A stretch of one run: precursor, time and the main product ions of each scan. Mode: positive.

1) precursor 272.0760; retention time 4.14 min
m/z 104.0492/19|166.0312/33|171.0402/15|199.1486/19|210.0685/17|225.1235/14|237.1934/14|243.1156/15|252.0626/22|272.0782/100

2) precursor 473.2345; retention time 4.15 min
m/z 207.1079/20|280.8547/15|301.1263/13|313.6960/15|370.1748/14|378.4156/18|381.1946/12|411.2238/14|415.1017/20|473.2309/100

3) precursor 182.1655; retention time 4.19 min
m/z 95.9760/13|97.9687/42|99.1190/10|112.9574/7|113.9644/17|141.9603/59|159.9681/100|160.0017/13|165.0910/11|182.1645/7

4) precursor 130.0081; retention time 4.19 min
m/z 129.9353/14|130.0074/100|130.0861/26|130.1617/22

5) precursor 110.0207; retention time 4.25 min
m/z 77.9939/9|86.0056/7|87.0058/60|90.0094/9|96.0092/20|98.0153/6|99.0103/26|99.9506/4|110.0198/100

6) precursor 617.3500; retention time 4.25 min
m/z 165.0865/23|177.0895/49|195.0987/67|207.0993/38|271.1538/22|283.1522/41|315.1762/20|359.2023/36|585.3221/100|586.3238/33

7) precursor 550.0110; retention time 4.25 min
m/z 115.9585/74|359.9403/26|421.1146/27|433.9370/32|443.4020/24|510.0393/29|526.9840/100|527.4855/30|537.9860/31|538.4931/80

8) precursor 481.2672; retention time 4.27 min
m/z 129.0960/17|177.0925/40|259.1251/15|283.1488/69|284.1537/19|343.1698/19|359.2027/100|377.2135/23|389.2076/39|439.0033/21

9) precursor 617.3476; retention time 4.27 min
m/z 165.0878/54|177.0889/59|195.1002/54|207.0968/100|239.1226/25|271.1485/43|283.1527/63|331.0663/22|455.0026/21|585.3149/100

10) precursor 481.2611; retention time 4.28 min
m/z 177.0889/77|207.0972/68|237.1045/30|253.1380/41|260.8842/33|283.1451/32|359.1986/100|377.2146/38|387.0721/29|449.2469/41

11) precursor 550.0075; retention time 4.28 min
m/z 151.0740/38|212.9673/42|281.0992/32|379.3377/50|490.9961/34|526.0017/43|526.9883/100|527.4880/39|528.0123/61|529.9835/44

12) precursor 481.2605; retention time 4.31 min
m/z 133.9668/35|177.0891/38|207.1012/67|208.1059/35|274.9527/41|283.1466/61|287.8809/37|329.1968/36|359.2039/100|443.0273/37

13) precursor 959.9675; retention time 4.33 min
m/z 265.0191/39|536.3034/29|659.7808/33|688.2505/27|789.0410/25|797.1685/22|801.0690/25|906.1970/23|941.0294/22|959.9554/100

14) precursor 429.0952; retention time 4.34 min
m/z 139.0214/3|166.0306/6|167.0162/14|168.0195/5|184.0417/5|202.0325/4|226.0578/4|244.0643/8|367.0755/3|429.0944/100

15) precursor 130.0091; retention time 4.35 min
m/z 78.9935/15|113.0715/8|120.0243/28|130.0069/100

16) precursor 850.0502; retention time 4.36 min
m/z 250.8200/12|287.9958/13|319.9361/24|339.9319/16|377.0964/12|468.8742/10|563.9890/22|675.9688/23|807.9912/100|809.0380/12

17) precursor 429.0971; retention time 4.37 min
m/z 131.0611/20|133.9266/18|167.0158/54|184.0437/20|223.1148/20|226.0504/18|358.3961/18|367.0793/18|404.8580/17|429.0951/100

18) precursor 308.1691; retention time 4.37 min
m/z 163.0700/100|165.0916/33|177.0867/91|207.0976/65|214.0731/38|236.1270/56|240.9367/30|241.9680/29|273.1816/39|304.1901/37

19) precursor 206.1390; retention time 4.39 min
m/z 102.0551/10|164.9433/9|170.1218/14|206.1416/100

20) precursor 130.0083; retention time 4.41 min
m/z 78.9966/4|88.9841/41|89.9815/5|99.0125/9|102.9477/3|130.0064/100

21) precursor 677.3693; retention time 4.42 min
m/z 177.0861/32|207.0963/100|239.1256/38|269.1338/25|283.1468/75|315.1750/30|476.2229/23|551.2793/26|631.0302/23|645.3431/30

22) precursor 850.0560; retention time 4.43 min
m/z 242.2160/31|299.9228/29|318.9466/30|320.9200/27|389.4438/32|483.2729/33|600.0444/30|808.0015/100|809.0057/54|850.0453/86

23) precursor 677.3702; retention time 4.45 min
m/z 163.0721/94|207.0983/100|239.1261/27|253.1462/25|283.1553/61|359.2023/39|475.2177/23|615.3239/49|629.9749/27|645.3373/55

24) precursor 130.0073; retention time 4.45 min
m/z 99.0162/41|110.0192/100|111.9681/34|130.0094/59

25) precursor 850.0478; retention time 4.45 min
m/z 319.1153/9|329.0265/7|383.9471/7|436.5077/9|553.8419/7|592.9607/7|696.0008/7|808.0044/100|809.0040/14|850.0449/17

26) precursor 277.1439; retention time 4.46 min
m/z 167.9915/7|177.0844/6|183.1740/6|252.9734/7|255.0392/4|275.1962/5|277.1433/100

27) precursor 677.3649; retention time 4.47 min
m/z 177.0884/91|193.9680/44|207.0972/42|208.1013/39|239.1247/48|283.1542/100|551.2964/45|613.3250/92|615.3336/45|645.3568/45

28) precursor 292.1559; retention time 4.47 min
m/z 121.0478/51|138.0615/51|165.0872/100|170.0268/49|181.9646/39|201.0995/73|222.9274/50|245.9690/53|247.1722/46|250.9770/32

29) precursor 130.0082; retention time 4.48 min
m/z 75.0253/16|88.9819/30|90.9021/11|111.9664/14|130.0083/100

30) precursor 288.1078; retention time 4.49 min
m/z 85.0668/9|131.0611/10|154.0477/8|166.0313/8|167.0160/28|187.0239/7|204.1362/12|268.1023/16|286.1124/10|288.1071/100

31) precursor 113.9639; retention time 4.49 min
m/z 102.0091/60|113.9635/100

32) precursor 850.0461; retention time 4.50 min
m/z 411.9507/16|450.9540/15|523.9560/12|546.8397/13|675.9879/22|703.0983/12|731.1114/13|808.0068/100|809.0120/21|850.0399/34

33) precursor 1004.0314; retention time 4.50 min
m/z 308.0323/11|401.7154/14|484.7712/13|697.6616/9|705.0074/11|753.4537/17|806.7324/8|943.9869/100|944.9800/18|945.0150/28

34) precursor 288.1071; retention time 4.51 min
m/z 131.0611/6|137.0830/6|167.0139/24|184.0416/6|204.1335/5|220.1335/6|225.1816/5|268.0978/16|286.1125/26|288.1054/100

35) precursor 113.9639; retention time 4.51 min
m/z 90.9484/14|100.9741/16|113.9644/100

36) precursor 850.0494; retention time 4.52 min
m/z 227.0018/19|251.1247/17|329.0723/24|542.9756/16|702.4559/18|743.9623/20|808.0024/100|812.1212/17|813.0224/21|850.0432/53

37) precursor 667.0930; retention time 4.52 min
m/z 168.0973/17|265.0272/12|274.9371/14|337.1619/11|439.3906/13|503.1564/11|578.8767/11|622.0258/100|622.9351/11|625.8290/13

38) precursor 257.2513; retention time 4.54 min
m/z 111.0640/34|141.0529/29|165.1380/34|170.9586/29|175.9589/34|196.1416/27|225.0075/28|234.9484/47|254.9705/33|257.2485/100

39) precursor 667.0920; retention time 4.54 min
m/z 229.9196/12|328.8531/11|393.9655/15|396.7740/11|413.9816/14|453.7038/12|620.5162/22|622.0355/100|623.0252/22|639.3323/15

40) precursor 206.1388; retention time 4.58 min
m/z 76.0776/40|125.9821/20|155.0168/29|181.9651/18|188.1302/19|206.1356/100

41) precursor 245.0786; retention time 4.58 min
m/z 211.9005/10|245.0799/100

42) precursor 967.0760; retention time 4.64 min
m/z 677.9760/10|790.0046/5|922.0112/100|923.0179/28|924.0168/5

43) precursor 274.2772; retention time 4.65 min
m/z 182.0523/11|210.9545/9|230.0789/7|234.9672/7|235.1673/6|256.2367/9|256.2587/7|274.2734/100

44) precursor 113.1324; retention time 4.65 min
m/z 103.9575/100

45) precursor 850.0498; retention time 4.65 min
m/z 366.7297/18|414.0117/16|451.9629/18|458.9372/20|543.9567/27|675.9585/15|787.8081/18|808.0043/100|808.9987/48|850.0537/48

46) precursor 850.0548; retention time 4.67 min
m/z 265.0142/12|282.0467/8|349.9800/7|359.9484/8|500.1633/7|597.7673/10|675.9780/9|807.9993/100|809.0050/19|850.0599/12

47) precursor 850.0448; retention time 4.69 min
m/z 287.8128/11|365.1347/13|372.9981/13|558.6653/11|594.8008/11|657.0431/16|794.3606/14|808.0042/100|809.0060/42|850.0332/23

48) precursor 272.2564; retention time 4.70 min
m/z 112.1214/42|155.1423/68|210.9960/60|211.9417/40|212.1276/33|212.9719/39|219.2101/33|229.1195/66|251.0913/47|254.2546/100

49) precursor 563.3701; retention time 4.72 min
m/z 165.0206/62|185.9812/93|256.9101/66|263.0842/58|350.1213/64|380.1956/83|397.9016/50|481.2388/100|483.1518/66|493.9622/76

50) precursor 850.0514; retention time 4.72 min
m/z 94.0632/14|129.0533/14|184.0687/14|302.1335/12|675.9673/16|761.9462/13|807.9944/100|808.9874/15|839.3691/17|850.0632/23

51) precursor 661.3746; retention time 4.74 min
m/z 163.0733/37|177.0908/67|207.0998/34|239.1271/32|283.1513/42|315.1756/78|359.1946/35|597.3218/37|629.3423/100|630.3687/28

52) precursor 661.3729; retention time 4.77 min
m/z 177.0834/44|207.0980/75|253.1433/33|283.1500/49|337.2303/27|359.2121/100|408.8987/20|598.3256/19|598.4442/30|619.9850/20

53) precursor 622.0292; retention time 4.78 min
m/z 269.0114/4|270.0087/5|350.3889/4|352.9520/6|362.9914/4|393.9665/6|413.9836/4|475.9893/10|540.0035/14|622.0300/100

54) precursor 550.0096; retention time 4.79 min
m/z 116.9616/16|133.9691/17|184.9516/14|279.0510/15|362.9026/14|516.1702/14|526.9464/19|526.9943/100|527.4807/29|538.4998/22

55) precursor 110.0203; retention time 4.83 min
m/z 77.0018/19|77.9983/26|82.9978/8|86.0086/24|87.0036/65|97.1080/9|99.8823/6|99.9496/17|102.0109/20|110.0208/100

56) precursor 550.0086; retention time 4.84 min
m/z 115.9596/16|133.9747/19|187.9436/17|301.0968/15|329.1937/16|409.1163/19|450.1256/20|526.9935/100|527.4907/15|528.4787/18

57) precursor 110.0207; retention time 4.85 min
m/z 77.9970/25|82.9961/24|87.0033/72|90.0045/7|99.0141/100|100.0113/27|110.0214/53

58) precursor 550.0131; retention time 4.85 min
m/z 115.9462/17|115.9590/19|341.9458/17|500.0548/18|504.9807/17|519.5153/27|526.9869/100|527.4940/41|527.9899/41|538.5035/29

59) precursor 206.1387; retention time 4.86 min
m/z 76.0725/17|166.9568/18|187.1117/3|188.1280/44|206.1361/100

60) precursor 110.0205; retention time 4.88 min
m/z 77.9968/24|87.0053/54|90.0083/44|92.8992/24|99.0123/8|99.9956/5|100.0152/21|110.0198/100

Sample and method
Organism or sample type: Homo sapiens
Instrument: maXis
Sample: clinical group: severe dental caries; method: C18 reverse phase, ESI positive, maXis; extract: methanol-water (4:1); dentition stage: Mixed; material: saliva
Data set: Children Saliva
